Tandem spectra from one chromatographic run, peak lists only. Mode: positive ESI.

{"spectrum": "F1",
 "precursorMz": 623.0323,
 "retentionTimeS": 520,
 "msms": {"289.9293": 628, "309.2061": 1230, "310.2111": 354, "331.9444": 802, "351.9504": 709, "393.9635": 1675, "413.9703": 1067, "415.9651": 1065, "455.9803": 1749, "457.9781": 500, "475.9893": 1679, "477.9847": 3020, "540.0025": 8173, "541.0080": 775, "558.0153": 2584, "623.0319": 10000}}

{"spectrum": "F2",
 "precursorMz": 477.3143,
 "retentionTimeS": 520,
 "msms": {"97.0312": 128, "107.0172": 250, "125.0306": 1245, "126.0338": 55, "135.0166": 908, "153.0291": 5439, "154.0319": 562, "155.0415": 102, "165.0675": 185, "171.0418": 3740, "172.0452": 461, "173.0473": 71, "184.0514": 128, "189.0544": 93, "193.0262": 227, "253.0535": 192, "254.1233": 80, "305.1611": 836, "306.1641": 261, "365.1845": 2198, "366.1870": 508, "367.1965": 74, "417.2909": 1097, "418.2930": 354, "419.2985": 104, "477.3137": 10000}}

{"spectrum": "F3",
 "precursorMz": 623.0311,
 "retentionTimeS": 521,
 "msms": {"125.9622": 369, "289.9297": 492, "290.9129": 355, "309.2068": 474, "331.9429": 912, "351.9484": 640, "353.9465": 440, "393.9628": 1802, "413.9691": 1226, "415.9644": 1041, "455.9809": 1419, "457.9802": 469, "475.9894": 1795, "477.9847": 3040, "478.9870": 352, "540.0035": 7893, "541.0068": 813, "558.0138": 2567, "559.0169": 397, "623.0323": 10000}}

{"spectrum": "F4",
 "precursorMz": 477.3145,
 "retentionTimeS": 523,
 "msms": {"93.0366": 303, "95.0515": 303, "107.0553": 298, "125.0303": 807, "135.0138": 353, "147.0890": 320, "153.0286": 2496, "154.0334": 282, "154.9925": 328, "171.0405": 3115, "184.0527": 1017, "187.1237": 286, "208.1112": 290, "250.0878": 534, "254.1229": 471, "305.1599": 1143, "307.0989": 429, "362.2216": 1602, "363.2222": 450, "365.1853": 2590, "366.1849": 567, "417.2854": 1340, "474.3509": 4968, "475.3546": 3076, "477.3143": 10000}}

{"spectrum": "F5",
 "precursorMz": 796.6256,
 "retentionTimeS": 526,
 "msms": {"86.0619": 131, "104.0752": 490, "124.9704": 166, "132.0739": 200, "184.0513": 10000, "185.0546": 596, "491.2576": 201, "793.4902": 1011, "794.4937": 632, "796.6244": 724}}

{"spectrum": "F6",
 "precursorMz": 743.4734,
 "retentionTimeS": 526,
 "msms": {"86.0629": 125, "104.0746": 150, "124.9713": 176, "184.0515": 10000, "185.0546": 415, "309.2275": 317, "313.2632": 130, "355.2169": 188, "428.3627": 144, "489.2394": 235, "491.2550": 946, "492.2591": 214, "493.2703": 791, "494.2824": 141, "495.2827": 273, "681.4833": 207, "682.4927": 104, "685.4842": 127, "740.4893": 158, "740.5544": 156, "741.4883": 172, "741.5653": 156, "743.4739": 6582}}

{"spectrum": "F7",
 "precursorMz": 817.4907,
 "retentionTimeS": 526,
 "msms": {"86.0619": 693, "104.0748": 415, "146.9561": 2407, "164.9698": 274, "184.0514": 6304, "185.0518": 531, "266.1230": 486, "420.3390": 810, "515.2629": 734, "516.2602": 402, "543.2952": 484, "591.4907": 309, "613.5524": 1392, "614.5626": 587, "635.5374": 3049, "636.5436": 911, "637.5421": 450, "658.4086": 483, "759.5307": 10000, "760.5369": 3909, "761.5375": 820, "763.5148": 887, "798.5936": 314, "799.6013": 336, "814.6246": 1031, "815.5414": 481, "815.6260": 985, "817.4921": 5010}}

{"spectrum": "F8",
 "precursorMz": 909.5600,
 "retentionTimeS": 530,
 "msms": {"104.0751": 81, "184.0508": 105, "259.1538": 64, "313.2636": 85, "314.2658": 63, "653.3123": 232, "654.3220": 60, "659.3609": 594, "660.3658": 213, "661.3755": 62, "747.5021": 123, "851.5522": 56, "892.6246": 87, "893.6411": 59, "909.5605": 10000}}

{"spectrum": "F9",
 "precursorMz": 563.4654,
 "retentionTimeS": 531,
 "msms": {"81.0337": 323, "95.0518": 685, "107.0538": 284, "109.0698": 657, "121.0705": 442, "123.0872": 308, "133.0734": 435, "135.0899": 1417, "147.0904": 679, "149.1063": 1151, "189.1424": 428, "205.1762": 633, "215.1611": 2008, "233.1720": 1732, "234.1746": 435, "239.2206": 621, "248.1124": 490, "257.2348": 391, "282.2671": 769, "307.2144": 1611, "308.2197": 287, "310.2967": 363, "311.3062": 394, "313.2621": 10000, "314.2650": 1527, "545.4588": 301, "560.4335": 384, "561.3954": 820}}

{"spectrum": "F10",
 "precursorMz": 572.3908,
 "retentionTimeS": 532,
 "msms": {"105.0376": 79, "133.0730": 74, "147.0900": 139, "149.0701": 72, "174.1042": 84, "175.0897": 153, "202.1021": 811, "203.1057": 157, "220.1142": 413, "230.0990": 295, "248.1117": 1752, "249.1155": 326, "266.1235": 1368, "267.1257": 232, "288.1065": 452, "289.1155": 91, "317.1644": 232, "348.1306": 385, "400.2390": 1346, "401.2420": 325, "460.2614": 2104, "461.2654": 555, "462.2746": 82, "512.3682": 1460, "513.3691": 496, "569.4197": 146, "570.4238": 73, "572.3909": 10000}}

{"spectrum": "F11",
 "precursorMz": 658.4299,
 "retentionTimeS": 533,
 "msms": {"228.1211": 651, "246.1326": 543, "256.1177": 365, "262.2370": 395, "274.1279": 774, "292.1403": 2590, "293.1443": 451, "310.1551": 678, "339.1819": 667, "341.1976": 1154, "343.2123": 424, "355.1768": 679, "357.1900": 380, "371.1738": 508, "426.2494": 388, "486.2782": 1151, "516.4775": 478, "534.4890": 461, "546.2968": 543, "598.4113": 1687, "599.4152": 859, "599.4626": 502, "655.4152": 676, "655.5685": 1503, "656.4058": 391, "656.4575": 654, "656.5789": 418, "658.4296": 10000}}

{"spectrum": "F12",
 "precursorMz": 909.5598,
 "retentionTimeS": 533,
 "msms": {"104.0759": 1899, "132.0718": 559, "184.0510": 1547, "207.9773": 1238, "259.1534": 1945, "341.1980": 580, "357.1916": 403, "361.2611": 347, "572.3892": 1215, "573.3926": 1129, "591.4131": 312, "659.3616": 739, "660.3527": 271, "679.4766": 377, "680.4691": 329, "685.6107": 403, "738.5421": 332, "739.5468": 335, "769.4906": 688, "770.4869": 815, "851.5614": 794, "892.6341": 2639, "893.6390": 1768, "894.6306": 309, "906.5736": 491, "906.7557": 356, "907.5399": 415, "909.5588": 10000}}

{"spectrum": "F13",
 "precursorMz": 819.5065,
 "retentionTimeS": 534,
 "msms": {"85.0673": 64, "86.0614": 75, "104.0754": 261, "132.0748": 53, "146.9558": 292, "184.0508": 863, "243.0676": 59, "495.2929": 121, "517.2748": 1605, "518.2780": 672, "519.2803": 131, "543.2921": 696, "544.2972": 260, "613.5558": 252, "614.5600": 95, "635.5381": 512, "636.5444": 154, "637.5436": 71, "759.5339": 1692, "760.5374": 663, "761.5361": 147, "763.5117": 119, "798.5911": 246, "799.5976": 164, "800.5955": 68, "816.6041": 846, "817.6070": 553, "819.5059": 10000}}

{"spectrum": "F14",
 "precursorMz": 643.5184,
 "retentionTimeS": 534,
 "msms": {"95.0519": 283, "97.0686": 193, "109.0707": 215, "111.0864": 188, "119.0554": 231, "126.0025": 202, "133.0733": 294, "245.2093": 284, "256.2474": 344, "262.2375": 6196, "263.2403": 1090, "264.2520": 446, "280.2496": 2473, "281.2534": 410, "334.3002": 407, "341.1982": 290, "477.3153": 197, "500.4796": 9209, "501.4830": 3826, "502.4890": 1024, "518.4904": 10000, "519.4937": 3853, "520.5007": 1027, "521.5058": 220, "625.5040": 349, "626.5133": 223, "640.5193": 192, "641.4206": 428}}

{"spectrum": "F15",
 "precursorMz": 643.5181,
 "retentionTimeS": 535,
 "msms": {"81.0338": 214, "83.0502": 154, "91.0203": 177, "95.0524": 380, "97.0681": 247, "109.0697": 230, "119.0559": 253, "121.0715": 141, "126.0030": 216, "133.0739": 252, "245.2096": 295, "256.2485": 361, "262.2377": 6636, "263.2406": 1343, "264.2507": 264, "280.2495": 2463, "281.2529": 542, "334.3008": 453, "341.1981": 317, "500.4797": 9507, "501.4830": 3979, "502.4876": 803, "518.4904": 10000, "519.4935": 3564, "520.4990": 856, "625.5054": 427, "626.5082": 158, "641.4199": 175}}

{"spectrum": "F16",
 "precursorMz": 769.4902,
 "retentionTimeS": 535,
 "msms": {"124.9708": 156, "184.0515": 10000, "185.0556": 327, "203.1606": 101, "265.2380": 112, "339.2782": 364, "493.2738": 1008, "494.2767": 267, "517.2747": 1191, "518.2790": 330, "625.5201": 1484, "626.5218": 867, "627.5247": 158, "766.5821": 171, "767.5909": 117, "769.4896": 7266}}

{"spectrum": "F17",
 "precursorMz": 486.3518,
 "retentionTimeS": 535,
 "msms": {"98.0369": 231, "121.0734": 194, "149.1078": 214, "161.1097": 205, "165.0676": 1401, "195.0386": 202, "228.2134": 279, "229.1425": 197, "255.2140": 256, "262.0939": 604, "283.2504": 205, "374.2202": 4585, "375.2216": 612, "376.2224": 436, "377.1714": 219, "379.2022": 530, "484.4375": 228, "486.3507": 10000}}

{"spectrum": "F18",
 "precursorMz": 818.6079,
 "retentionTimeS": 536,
 "msms": {"85.0653": 259, "86.0616": 824, "104.0752": 1707, "132.0739": 1053, "146.9551": 3816, "184.0511": 4336, "185.0563": 246, "517.2735": 912, "613.5577": 1479, "614.5557": 574, "635.5383": 3079, "636.5414": 1581, "637.5400": 473, "687.4850": 548, "759.5338": 8911, "760.5369": 5269, "761.5392": 1184, "762.5445": 369, "763.5121": 447, "764.5198": 242, "798.5920": 2957, "799.5975": 1660, "800.5961": 324, "815.5329": 243, "815.5814": 223, "815.6323": 322, "816.6035": 10000, "818.6074": 7783}}

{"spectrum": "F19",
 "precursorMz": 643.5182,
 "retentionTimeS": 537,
 "msms": {"81.0340": 212, "83.0500": 155, "91.0201": 144, "95.0523": 335, "97.0678": 260, "105.0380": 149, "109.0697": 282, "119.0559": 281, "121.0720": 148, "123.0875": 184, "126.0028": 257, "133.0736": 246, "245.2097": 421, "256.2474": 352, "262.2378": 7124, "263.2410": 1515, "264.2475": 187, "280.2498": 2583, "281.2529": 553, "334.3003": 480, "341.1981": 314, "500.4792": 9917, "501.4828": 3833, "502.4865": 715, "518.4901": 10000, "519.4937": 3618, "520.4982": 722, "625.5054": 435}}

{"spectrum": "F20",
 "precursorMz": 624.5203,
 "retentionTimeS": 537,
 "msms": {"84.9934": 204, "95.0530": 100, "109.0698": 125, "165.1404": 267, "189.1436": 154, "207.1548": 404, "257.2318": 106, "262.2367": 232, "309.1945": 175, "331.9424": 146, "393.9630": 285, "413.9720": 144, "415.9655": 130, "455.9839": 211, "475.9903": 228, "477.9850": 432, "540.0037": 1189, "541.0060": 128, "558.0150": 366, "622.0289": 10000, "624.5193": 2891}}

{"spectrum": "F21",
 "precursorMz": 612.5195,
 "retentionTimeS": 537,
 "msms": {"84.9933": 1479, "95.0521": 204, "97.0685": 190, "109.0698": 151, "121.0721": 143, "123.0871": 134, "125.0677": 122, "144.0765": 336, "177.1414": 501, "193.1370": 193, "195.1535": 787, "196.1578": 145, "239.2203": 394, "257.2328": 384, "295.1780": 677, "297.1931": 2322, "298.1972": 477, "311.1490": 398, "341.1974": 355, "356.2694": 176, "357.1935": 406, "567.4013": 392, "568.3993": 131, "581.4166": 143, "609.4193": 287, "610.4188": 194, "610.5057": 1268, "612.5200": 10000}}

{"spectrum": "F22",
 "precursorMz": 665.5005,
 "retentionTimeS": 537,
 "msms": {"121.0721": 189, "129.9741": 1530, "137.0686": 170, "147.0905": 395, "147.9876": 8779, "148.9920": 254, "149.0697": 168, "165.9996": 258, "262.2390": 180, "297.1809": 179, "300.2769": 213, "301.2031": 182, "327.2159": 204, "349.2628": 168, "500.4805": 337, "501.4854": 238, "518.4941": 240, "538.5157": 1227, "539.5186": 324, "540.4728": 9102, "541.4770": 3547, "542.4822": 270, "558.4850": 10000, "559.4891": 3757, "560.4926": 646, "662.4517": 350, "663.4611": 483, "665.5010": 9707}}

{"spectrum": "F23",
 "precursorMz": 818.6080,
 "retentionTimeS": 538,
 "msms": {"85.0663": 341, "86.0620": 601, "104.0753": 2028, "132.0726": 843, "146.9560": 2766, "184.0513": 5244, "185.0536": 375, "491.2565": 986, "492.2589": 340, "517.2762": 325, "569.3073": 844, "570.3120": 420, "613.5562": 1196, "614.5577": 687, "635.5376": 2847, "636.5440": 1613, "687.4866": 584, "757.5162": 422, "759.5330": 9268, "760.5375": 4490, "761.5355": 1406, "763.5143": 443, "798.5895": 2440, "799.5959": 1399, "800.5975": 580, "815.6184": 616, "816.6038": 10000, "818.6081": 7725}}

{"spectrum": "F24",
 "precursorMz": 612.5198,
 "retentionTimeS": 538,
 "msms": {"84.9935": 1449, "95.0524": 192, "97.0677": 219, "109.0703": 151, "111.0857": 122, "121.0725": 115, "123.0869": 103, "125.0679": 92, "144.0752": 438, "177.1413": 495, "178.1460": 96, "193.1358": 116, "195.1530": 640, "196.1569": 111, "239.2196": 373, "257.2321": 395, "275.2433": 127, "295.1776": 340, "297.1929": 2361, "298.1961": 497, "311.1494": 145, "341.2001": 110, "356.2693": 161, "357.1939": 235, "609.4200": 262, "610.4280": 167, "610.5028": 875, "612.5190": 10000}}

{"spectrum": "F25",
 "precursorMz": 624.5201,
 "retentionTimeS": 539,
 "msms": {"84.9934": 288, "95.0527": 159, "109.0695": 133, "144.0753": 129, "163.1243": 101, "165.1395": 426, "189.1421": 293, "207.1546": 518, "257.2332": 115, "262.2367": 210, "309.1948": 213, "331.9422": 129, "351.9527": 102, "393.9622": 289, "413.9720": 167, "415.9653": 184, "455.9828": 223, "475.9906": 272, "477.9849": 480, "540.0037": 1339, "541.0067": 189, "558.0153": 398, "622.0289": 10000, "624.5201": 4177}}

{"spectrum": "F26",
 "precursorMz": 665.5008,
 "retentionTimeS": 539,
 "msms": {"95.0527": 224, "101.9400": 301, "129.9748": 2273, "147.9875": 9233, "148.9905": 286, "149.0699": 258, "165.9985": 204, "175.0883": 303, "282.2709": 202, "297.1901": 233, "300.2773": 226, "327.2210": 281, "343.2162": 213, "359.2078": 189, "500.4792": 349, "518.4875": 295, "538.5168": 1136, "539.5221": 408, "540.4718": 9741, "541.4756": 3420, "542.4790": 895, "558.4842": 10000, "559.4873": 3928, "560.4900": 1023, "647.4901": 263, "662.4578": 263, "663.4570": 483, "665.5002": 8960}}

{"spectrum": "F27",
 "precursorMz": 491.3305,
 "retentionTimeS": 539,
 "msms": {"119.0576": 93, "149.0672": 90, "157.0763": 82, "165.0670": 229, "171.0945": 156, "235.1884": 108, "267.0669": 333, "325.2053": 115, "379.1999": 2478, "380.2070": 415, "381.2083": 155, "488.2361": 80, "489.3468": 101, "491.3308": 10000}}

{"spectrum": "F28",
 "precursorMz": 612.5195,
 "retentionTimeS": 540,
 "msms": {"83.0505": 121, "84.9935": 1682, "85.9970": 87, "95.0526": 170, "97.0679": 135, "109.0707": 144, "111.0857": 97, "121.0707": 140, "123.0867": 118, "135.0885": 94, "144.0748": 391, "171.0430": 89, "177.1405": 574, "195.1534": 741, "196.1565": 94, "239.2201": 384, "240.2238": 85, "257.2308": 435, "275.2434": 108, "295.1773": 227, "297.1934": 2515, "298.1965": 438, "355.1775": 88, "356.2709": 204, "609.4241": 205, "610.4267": 145, "610.5032": 531, "612.5192": 10000}}

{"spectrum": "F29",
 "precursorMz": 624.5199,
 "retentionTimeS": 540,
 "msms": {"84.9932": 269, "95.0524": 161, "109.0702": 213, "123.0879": 114, "144.0745": 173, "163.1244": 151, "165.1398": 501, "189.1427": 237, "207.1544": 635, "208.1568": 114, "257.2320": 132, "262.2379": 249, "309.1938": 206, "331.9438": 152, "393.9619": 292, "413.9682": 191, "415.9669": 146, "455.9833": 250, "475.9902": 266, "477.9852": 490, "540.0040": 1199, "541.0024": 167, "558.0154": 423, "622.0285": 10000, "624.5195": 4653}}

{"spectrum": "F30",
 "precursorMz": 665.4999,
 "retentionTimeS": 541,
 "msms": {"101.9391": 435, "129.9745": 1906, "147.9874": 9155, "148.9914": 297, "166.0006": 251, "173.1095": 191, "175.0887": 187, "199.1272": 174, "262.2367": 289, "282.2661": 222, "283.1928": 235, "300.2767": 492, "327.2160": 321, "341.2003": 321, "342.2017": 202, "500.4794": 324, "518.4878": 219, "538.5170": 1119, "539.5219": 318, "540.4724": 8623, "541.4752": 3518, "542.4815": 719, "558.4836": 9028, "559.4875": 3706, "560.4899": 858, "662.4565": 341, "663.4750": 325, "665.4996": 10000}}

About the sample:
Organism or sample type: Sarcophyton glaucum
MS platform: maXis
Preparation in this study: Dried coral extracted with dichloromethane-methanol (1:1); internal standard added; reverse-phase C18 LC, ESI positive, maXis QTOF.
Latitude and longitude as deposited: 7.21 N, 134.38 E
Genotype: clade D
Extract: dichloromethane-methanol (1:1)
Material: soft coral tissue, dried
Method: C18 reverse phase, ESI positive, maXis
Dataset: Sarcophyton coral samples from Palau
